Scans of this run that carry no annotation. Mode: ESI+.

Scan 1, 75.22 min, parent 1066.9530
{"productMz": [1049.1146, 1050.0615, 793.7939, 1048.3192, 1033.1138, 654.9432, 1009.1338, 657.7995, 878.9270, 1010.6289, 537.4890, 925.3435, 1034.9739, 1008.5259, 669.7795, 538.1733, 992.6206, 906.6311, 1051.3624, 937.1968, 870.9230, 743.6212], "i": [100, 90, 43, 18, 10, 9, 9, 8, 7, 7, 7, 7, 6, 6, 6, 6, 6, 6, 6, 5, 5, 5]}

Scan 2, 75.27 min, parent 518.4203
{"productMz": [500.4401, 501.3429, 419.2959, 473.2024, 483.2809, 499.6895, 458.3898, 460.2639, 455.3205, 401.3003, 459.2614, 388.3382, 474.4890, 387.3040, 461.4138, 457.4938, 444.3167, 445.3153, 123.1362, 128.1252, 412.9958, 442.2809], "i": [100, 59, 47, 43, 38, 18, 16, 15, 14, 12, 11, 10, 8, 7, 7, 7, 7, 6, 6, 6, 6, 5]}

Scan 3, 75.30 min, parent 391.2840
{"productMz": [279.1402, 148.9659, 113.0982, 261.1232, 167.0026, 373.2757], "i": [100, 98, 32, 22, 22, 11]}

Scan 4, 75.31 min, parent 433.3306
{"productMz": [275.0732, 289.1699, 141.0982, 127.0811, 320.9149, 85.0923, 322.9351, 293.1735, 307.1530, 415.3654, 148.9724, 319.0087, 416.3410, 211.0027, 321.9742], "i": [100, 90, 62, 57, 35, 32, 27, 27, 20, 18, 16, 7, 5, 5, 4]}

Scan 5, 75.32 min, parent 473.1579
{"productMz": [195.0357, 237.0829, 116.9680, 417.2177, 361.1562, 103.0755], "i": [100, 36, 20, 7, 4, 4]}

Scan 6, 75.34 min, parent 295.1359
{"productMz": [277.1467, 236.9999, 259.1945, 234.9981, 123.0856, 253.0917, 207.0790, 149.1410, 267.0753, 249.2258, 137.1186, 278.1132, 159.1995, 157.0323, 151.1062, 177.0827, 109.1216], "i": [100, 41, 14, 12, 10, 9, 9, 9, 8, 8, 8, 6, 5, 5, 5, 5, 4]}

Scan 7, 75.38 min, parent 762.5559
{"productMz": [100.1122, 184.0732, 551.3275, 607.3901, 495.2656], "i": [100, 99, 15, 11, 9]}

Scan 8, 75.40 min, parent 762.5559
{"productMz": [663.4781, 184.0114, 744.7639, 607.4368, 745.8864, 664.1809], "i": [100, 22, 14, 8, 6, 5]}

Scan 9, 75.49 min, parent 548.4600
{"productMz": [530.4178, 449.4438, 531.4816, 488.5211, 448.3748, 513.4606, 306.2185, 418.3041, 475.4496, 490.4972, 512.4519, 503.4899, 502.5452, 493.4823, 348.2428, 417.4986, 487.5704, 305.2226, 471.5106, 474.5039, 485.4833, 504.5456], "i": [100, 49, 39, 14, 13, 11, 11, 10, 10, 9, 9, 8, 7, 7, 6, 6, 6, 5, 5, 5, 5, 5]}

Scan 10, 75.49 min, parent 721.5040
{"productMz": [184.0732, 185.0762, 100.1123, 282.7205, 453.0735, 248.9605, 296.2239, 716.7045, 594.0485, 708.2950, 175.0029, 605.3593, 151.0739, 324.9271, 591.2725, 605.2912], "i": [100, 12, 11, 6, 6, 6, 6, 5, 5, 5, 5, 5, 5, 5, 4, 4]}

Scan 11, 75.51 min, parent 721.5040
{"productMz": [703.7168, 661.5106, 704.7157, 686.5958, 702.9067, 591.4364, 183.9776, 632.9139, 665.4471, 609.4559, 463.3404, 664.5574, 589.5360, 676.7574, 423.2172, 689.6768, 647.0917, 685.3024, 663.5320, 449.3997, 291.2378, 623.8293], "i": [100, 65, 33, 24, 23, 14, 14, 13, 12, 10, 10, 10, 10, 10, 10, 9, 9, 8, 8, 8, 8, 7]}

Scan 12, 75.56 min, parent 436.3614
{"productMz": [391.2534, 100.0620, 418.3535, 419.2796, 322.7942, 325.0160], "i": [100, 96, 30, 9, 6, 5]}

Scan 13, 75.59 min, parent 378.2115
{"productMz": [360.3347, 361.2306, 359.3927, 320.2844, 333.3757, 318.1178, 123.1089, 99.0602, 113.0647, 315.2532, 343.1486, 95.0685, 336.1790, 342.3190, 248.2200, 319.0827, 195.1392, 279.3026, 321.2887, 157.0873, 247.1759, 262.2618], "i": [100, 42, 27, 19, 17, 16, 15, 14, 13, 13, 12, 12, 10, 9, 9, 8, 7, 7, 7, 7, 6, 5]}

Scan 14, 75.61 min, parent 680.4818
{"productMz": [550.3155, 100.1122, 494.2531, 606.3799, 549.3133, 493.2489, 512.2573, 496.2687, 438.1898, 123.0817, 440.2050, 437.1865, 146.1799, 109.1017, 187.1229, 473.9766, 412.0896], "i": [100, 69, 54, 28, 23, 16, 14, 14, 13, 8, 6, 6, 5, 5, 5, 4, 4]}

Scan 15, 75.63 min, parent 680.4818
{"productMz": [662.4943, 624.4607, 663.5673, 645.7494, 608.4583, 620.5158, 622.5038], "i": [100, 25, 21, 5, 5, 4, 4]}

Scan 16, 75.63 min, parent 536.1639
{"productMz": [299.0620, 281.0514, 149.0450, 415.0370, 344.9766, 100.1123, 359.0289, 221.0845, 223.0637, 167.0553, 341.0188, 476.8708, 417.8568, 326.9656, 239.0951, 147.0657], "i": [100, 77, 59, 46, 24, 16, 14, 12, 10, 10, 9, 8, 8, 7, 5, 5]}

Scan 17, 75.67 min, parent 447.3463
{"productMz": [289.1513, 141.0798, 307.1933, 85.1201, 99.1071, 149.0055], "i": [100, 65, 30, 18, 15, 5]}

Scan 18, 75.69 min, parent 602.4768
{"productMz": [584.6185, 585.5544, 156.0935, 567.4423, 542.5742, 503.3968, 566.5543, 544.6415, 583.7717, 593.6087, 142.1040, 528.3547, 543.4604, 557.3636, 485.4468, 526.5270, 541.8727, 472.3803, 545.5620, 560.2798, 452.9228, 474.3029], "i": [100, 57, 32, 20, 17, 16, 16, 14, 14, 11, 10, 10, 8, 8, 7, 7, 6, 6, 5, 5, 5, 5]}

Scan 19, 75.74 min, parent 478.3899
{"productMz": [433.3148, 460.3923, 461.3325, 418.3900], "i": [100, 29, 9, 6]}

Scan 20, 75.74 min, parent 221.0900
{"productMz": [221.0879, 118.9839, 161.0307, 179.0414, 104.9682, 116.9682, 132.9994, 102.9526], "i": [100, 75, 48, 17, 9, 6, 5, 3]}

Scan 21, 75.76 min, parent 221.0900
{"productMz": [203.1727, 161.0163, 179.1293, 193.1465, 163.1652, 165.1660, 137.1714, 135.0281, 151.1609, 147.0929, 109.1233, 123.1667, 164.1774, 156.1035], "i": [100, 28, 24, 20, 13, 10, 10, 9, 8, 6, 5, 5, 5, 4]}

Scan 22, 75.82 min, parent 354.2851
{"productMz": [103.0606, 175.0653, 337.2243], "i": [100, 71, 31]}

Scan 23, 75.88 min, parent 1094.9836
{"productMz": [1077.3589, 1078.1035, 1076.3531, 793.8989, 821.7875, 1035.1891, 347.3128, 537.6807, 1059.1781, 927.9836, 603.4463, 1034.2761, 839.1511, 999.2740, 1036.9352, 937.0482, 1051.2798, 1085.4607, 335.2618, 703.6147, 1050.1187, 878.3344], "i": [100, 69, 32, 29, 27, 13, 10, 9, 9, 8, 8, 7, 7, 7, 7, 7, 6, 6, 5, 5, 4, 4]}

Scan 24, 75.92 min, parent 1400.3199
{"productMz": [1382.6105, 1383.4999, 627.4325, 1338.3505, 528.4813, 449.5401, 489.5277, 791.8881, 437.7113, 1342.4852, 1313.3905, 645.6697, 1287.4510, 1343.1005, 589.5796, 505.7274, 1355.5680, 1370.4752, 1273.0496, 465.4383, 1259.7018, 311.2607], "i": [100, 52, 50, 44, 40, 30, 29, 27, 26, 24, 24, 20, 18, 18, 16, 16, 15, 12, 12, 11, 10, 10]}

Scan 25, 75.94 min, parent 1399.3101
{"productMz": [1382.5492, 1146.8842, 1390.8319, 1146.0271, 327.3674, 637.5483, 1157.9241, 1360.7897, 643.7500, 341.3420, 832.2422, 1065.9213, 687.7234, 1040.1189, 1344.3287, 1255.4771, 930.0186, 1000.9868, 793.6808, 325.2514, 283.1362, 721.7494], "i": [100, 74, 46, 43, 32, 30, 30, 29, 28, 28, 26, 25, 24, 24, 22, 22, 22, 21, 19, 17, 16, 16]}

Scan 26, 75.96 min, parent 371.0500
{"productMz": [329.0031, 259.1519, 353.2367, 355.1786, 241.1035, 195.0441, 128.9602, 147.0307, 311.0470, 295.0336, 325.2892, 354.3178, 313.1133, 106.0914, 101.0873, 335.2729], "i": [100, 75, 40, 38, 23, 22, 20, 16, 14, 13, 7, 7, 6, 4, 4, 4]}

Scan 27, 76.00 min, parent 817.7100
{"productMz": [184.0232, 799.8461, 185.0000, 800.7782, 799.0022, 757.7053, 186.0242, 759.7285], "i": [100, 44, 14, 10, 9, 8, 6, 5]}

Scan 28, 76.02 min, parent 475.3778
{"productMz": [419.2313, 457.4400, 289.1940, 141.1082, 303.0984, 307.2166, 239.1295, 155.1178, 317.1581, 237.1038, 458.3972, 417.3876, 169.1498, 335.3035, 363.2236, 321.3267, 401.3019, 439.3839, 429.4760, 415.3155, 238.1275, 149.0805], "i": [100, 63, 21, 19, 16, 15, 14, 14, 14, 13, 12, 12, 11, 10, 9, 9, 8, 8, 7, 7, 6, 6]}

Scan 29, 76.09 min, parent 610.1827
{"productMz": [355.0697, 285.0095, 221.0840, 299.0617, 281.0510, 149.0448, 239.0947, 400.9845, 100.1122, 415.0368, 418.9948, 344.9757, 266.9994, 283.2634], "i": [100, 29, 28, 19, 16, 16, 13, 11, 10, 9, 6, 5, 5, 5]}

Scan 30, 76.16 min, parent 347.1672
{"productMz": [329.1320, 330.1637, 237.1113, 305.0710, 311.1141, 287.2366, 301.1523, 151.1498, 219.0515, 123.0880, 189.0544, 179.0288, 251.2269, 247.1179, 290.1394, 177.1780, 289.2266, 203.1702, 245.1252, 147.0475, 303.1349, 223.1148], "i": [100, 28, 19, 18, 14, 12, 10, 9, 9, 8, 7, 7, 7, 6, 6, 5, 5, 5, 5, 4, 4, 4]}

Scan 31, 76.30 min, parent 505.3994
{"productMz": [487.5498, 488.5225, 497.0447, 445.4506, 343.1710, 459.5319, 417.4009, 447.4232, 460.3399, 469.5550, 391.3754, 448.5165, 443.3378, 323.2939, 463.5642, 415.0486, 442.3087, 411.2995, 235.2800, 169.0747], "i": [100, 20, 15, 13, 10, 10, 8, 8, 6, 6, 6, 6, 5, 5, 5, 5, 5, 4, 4, 4]}

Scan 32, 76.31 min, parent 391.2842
{"productMz": [279.0903, 148.9637, 113.0598, 260.9911, 166.9379, 373.2662], "i": [100, 89, 34, 23, 20, 11]}

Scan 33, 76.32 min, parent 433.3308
{"productMz": [275.0661, 289.0609, 141.0386, 127.0370, 320.8871, 85.1189, 322.8813, 293.1312, 307.1462, 148.9658, 415.3329, 99.0658, 318.8768, 416.2264, 210.8657], "i": [100, 98, 65, 63, 36, 34, 33, 30, 26, 21, 18, 17, 7, 5, 4]}

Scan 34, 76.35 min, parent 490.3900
{"productMz": [391.2137, 472.3737, 473.2716, 445.3861, 430.3570, 432.3521, 455.2536, 454.5517, 402.2138, 481.8083, 456.2555, 427.3341, 100.1233, 435.1453, 433.3719, 360.2269, 403.1635, 113.0962, 409.3052, 123.1254, 400.7550, 307.2653], "i": [100, 89, 32, 30, 20, 14, 14, 11, 8, 8, 7, 6, 5, 5, 5, 5, 5, 5, 5, 5, 4, 4]}

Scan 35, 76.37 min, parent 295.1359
{"productMz": [277.1920, 237.0701, 235.2012, 259.2281, 123.0296, 253.2726, 249.1910, 221.1066, 207.1195, 239.1386, 278.1845, 137.0699, 183.1178, 179.1490, 267.2388, 149.1051], "i": [100, 70, 19, 16, 12, 9, 9, 8, 7, 7, 7, 5, 5, 5, 5, 4]}

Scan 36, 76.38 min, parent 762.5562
{"productMz": [100.1122, 184.0732, 551.3275, 607.3903, 495.2659], "i": [100, 80, 14, 12, 8]}

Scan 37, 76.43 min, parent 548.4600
{"productMz": [100.1122, 101.1154], "i": [100, 12]}

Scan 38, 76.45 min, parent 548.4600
{"productMz": [530.3929, 531.5355, 449.3710, 448.3948, 475.4948, 513.4457, 488.4407, 490.3495, 503.4211, 418.3703, 512.4799, 489.3672, 306.2039, 305.2049, 460.9235, 123.0651, 504.6911, 518.6329, 539.8575, 413.3573, 493.3499, 309.2291], "i": [100, 74, 62, 22, 16, 15, 14, 13, 12, 12, 11, 11, 8, 8, 7, 7, 6, 6, 6, 6, 5, 5]}

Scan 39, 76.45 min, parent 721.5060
{"productMz": [184.0731, 100.1121, 185.0762, 360.9709, 161.1573, 101.1150, 641.8197], "i": [100, 18, 14, 5, 4, 4, 4]}

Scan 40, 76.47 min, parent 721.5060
{"productMz": [703.7311, 661.5330, 184.0897, 703.0670, 704.6365, 591.4574, 622.6058, 633.4489, 663.6388, 693.0505, 604.6300, 647.6959, 623.6942, 645.3698, 507.5095, 595.3632, 646.6525, 447.2330, 675.7133, 365.4388, 438.2040, 665.5013], "i": [100, 67, 38, 35, 31, 26, 13, 13, 11, 9, 9, 8, 8, 8, 8, 8, 8, 8, 7, 7, 6, 6]}

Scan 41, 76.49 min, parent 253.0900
{"productMz": [211.0343, 235.2413, 195.0438, 193.0037, 217.1824, 169.0204], "i": [100, 49, 17, 16, 11, 9]}

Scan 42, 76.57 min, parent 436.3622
{"productMz": [100.1218, 391.2723, 418.3620, 419.4466, 325.0193, 322.9322], "i": [100, 97, 27, 8, 7, 4]}

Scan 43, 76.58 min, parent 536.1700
{"productMz": [299.0621, 281.0515, 415.0370, 149.0450, 476.8704, 344.9764, 359.0288, 100.1122, 341.0182, 417.8573, 223.0632, 221.0844, 167.0554, 503.1078, 239.0953, 147.0655, 326.9660], "i": [100, 84, 61, 50, 21, 15, 14, 14, 13, 13, 12, 11, 10, 8, 6, 5, 4]}

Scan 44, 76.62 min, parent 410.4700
{"productMz": [392.2467, 393.2456, 100.0972, 350.2497, 374.2859, 311.2564, 369.1650, 352.2311, 365.3002, 375.2137, 123.0945, 216.9610, 164.1174, 351.3283, 312.3584, 180.0830], "i": [100, 49, 26, 22, 12, 11, 10, 9, 8, 7, 7, 6, 5, 5, 4, 4]}

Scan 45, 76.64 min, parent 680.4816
{"productMz": [662.4654, 624.4001, 663.5256, 622.5179, 620.4750, 608.5433, 645.6198, 623.5003, 606.3600, 563.4866], "i": [100, 33, 27, 8, 7, 7, 6, 6, 5, 5]}

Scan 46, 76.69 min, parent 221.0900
{"productMz": [221.0879, 118.9837, 161.0306, 179.0412, 104.9681, 132.9993, 116.9681], "i": [100, 34, 29, 8, 3, 2, 2]}

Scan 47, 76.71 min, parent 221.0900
{"productMz": [203.0905, 161.0927, 179.1101, 164.9917, 163.0653, 175.0732, 177.1293, 109.1442, 133.1013, 193.1548, 204.0962, 123.1060, 163.9175], "i": [100, 27, 14, 13, 11, 9, 7, 6, 6, 5, 5, 5, 5]}

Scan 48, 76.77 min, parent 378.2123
{"productMz": [360.2598, 361.1941, 315.1181, 318.2575, 99.1239, 123.0971, 97.1325, 359.4099, 115.0886, 343.1952, 113.0802, 248.1592, 141.1272, 336.2332, 319.1524, 125.1347, 101.0725, 151.1151, 183.1646, 320.2554, 195.1392, 333.2093], "i": [100, 49, 15, 15, 12, 11, 11, 10, 10, 10, 9, 9, 9, 9, 8, 8, 7, 7, 7, 7, 6, 6]}

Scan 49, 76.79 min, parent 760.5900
{"productMz": [183.9721, 742.7476, 281.0294, 505.2255, 743.6454, 283.0782, 503.1795, 281.9704, 741.8063, 431.1022, 504.2462, 430.2562, 506.1281, 619.7668, 700.5780, 429.0463, 355.1842], "i": [100, 46, 21, 17, 11, 9, 9, 8, 7, 7, 7, 6, 6, 5, 5, 5, 5]}

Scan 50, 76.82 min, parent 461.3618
{"productMz": [149.0232, 100.1121, 387.1703], "i": [100, 12, 7]}

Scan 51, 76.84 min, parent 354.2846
{"productMz": [103.0395, 175.0265, 337.2033, 336.3710], "i": [100, 69, 30, 6]}

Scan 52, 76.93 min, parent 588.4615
{"productMz": [570.5195, 571.5029, 142.1558, 528.4156, 530.4217, 553.5427, 458.4720, 489.3006, 514.3953, 552.4851, 447.4612, 546.6498, 543.3611, 442.4326, 526.6128, 531.4537, 427.4530, 525.5258, 381.1449, 544.3335, 455.3738, 493.5005], "i": [100, 58, 36, 23, 23, 16, 14, 13, 12, 10, 9, 9, 8, 7, 6, 6, 6, 6, 5, 5, 5, 5]}

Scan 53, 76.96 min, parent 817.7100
{"productMz": [184.0410, 799.8733, 185.0544, 798.8201, 800.7450, 186.0677, 757.8525, 781.9099, 743.8073, 759.6355], "i": [100, 44, 12, 12, 11, 6, 5, 5, 4, 4]}

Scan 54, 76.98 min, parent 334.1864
{"productMz": [316.2641, 317.1696, 101.0446, 97.0733, 113.0757, 171.0951, 149.0516, 115.1547, 169.1492, 274.1728, 111.0973, 299.1201, 131.1483, 127.0931, 141.1087, 167.0989, 157.0698, 257.2112, 225.2295, 292.1914, 99.0453, 204.1026], "i": [100, 72, 57, 44, 38, 36, 34, 31, 25, 19, 18, 18, 17, 15, 14, 14, 13, 12, 11, 11, 11, 10]}

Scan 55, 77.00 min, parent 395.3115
{"productMz": [377.2833, 359.3495, 378.2240, 337.3978, 335.2200, 151.0992, 123.0617, 349.3854, 193.2280, 109.1463, 111.0579, 165.0716, 125.1256, 317.3462, 235.2707, 179.1942, 153.1920, 283.2525], "i": [100, 17, 16, 12, 12, 11, 10, 10, 9, 8, 6, 5, 5, 5, 5, 4, 4, 4]}

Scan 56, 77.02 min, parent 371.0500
{"productMz": [259.1614, 328.9779, 353.1915, 355.0464, 128.9648, 147.0451, 241.0489, 195.0116, 352.2264, 311.1281, 295.0746, 354.2504, 313.1623, 326.2252, 268.3118, 329.8746, 310.2893, 100.0679, 327.1255, 237.1053, 283.1966, 255.2080], "i": [100, 92, 46, 45, 31, 29, 24, 19, 13, 12, 10, 8, 6, 6, 5, 5, 5, 5, 5, 4, 4, 4]}

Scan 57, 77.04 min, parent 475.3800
{"productMz": [419.2447, 457.4402, 289.0459, 303.1171, 317.0528, 155.0999, 458.3249, 169.0564, 307.2110, 141.1496, 321.2317, 417.3569, 335.2216, 238.0991, 363.2596, 237.0865, 399.1646, 239.0905, 415.3028, 85.1091, 387.1901, 439.4173], "i": [100, 62, 24, 22, 20, 18, 16, 13, 13, 12, 11, 11, 10, 10, 10, 9, 8, 7, 7, 6, 6, 4]}

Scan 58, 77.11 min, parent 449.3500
{"productMz": [290.1412, 291.1235, 431.3932, 141.0885, 142.0914, 289.2355, 309.1462, 308.1972, 85.0869, 99.1063, 143.1345, 389.2616, 391.3449, 86.0477, 433.1236, 430.6927, 413.4331, 432.4470, 148.9922, 307.1905, 291.7420, 407.3227], "i": [100, 93, 81, 75, 65, 43, 37, 33, 29, 20, 16, 10, 10, 9, 9, 9, 8, 7, 7, 7, 7, 6]}

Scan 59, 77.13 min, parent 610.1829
{"productMz": [285.0096, 355.0697, 221.0842, 149.0449, 299.0618, 281.0510, 400.9845, 239.0950, 266.9994, 418.9956, 344.9761, 283.2635, 100.1122, 415.0366, 225.0424, 167.0554, 268.9788, 326.9650, 147.0658], "i": [100, 91, 54, 47, 46, 36, 29, 26, 18, 17, 16, 15, 15, 8, 8, 7, 5, 5, 4]}

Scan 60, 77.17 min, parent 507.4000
{"productMz": [462.3975, 489.4766, 461.5171, 471.4723, 447.3160, 490.3813, 448.3710, 449.3924, 450.2384], "i": [100, 76, 16, 13, 12, 10, 9, 8, 7]}

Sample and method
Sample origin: Mus musculus
MS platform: LTQ Orbitrap Velos
Study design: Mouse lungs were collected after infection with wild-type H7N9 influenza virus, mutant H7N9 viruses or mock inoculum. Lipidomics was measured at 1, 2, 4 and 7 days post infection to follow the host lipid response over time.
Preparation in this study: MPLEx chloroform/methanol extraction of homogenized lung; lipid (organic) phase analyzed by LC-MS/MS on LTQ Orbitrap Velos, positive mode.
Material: lung
Method: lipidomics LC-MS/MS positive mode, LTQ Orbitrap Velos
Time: 4 days
Study: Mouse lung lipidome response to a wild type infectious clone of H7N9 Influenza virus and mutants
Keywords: omics, lipidomics, H7N9
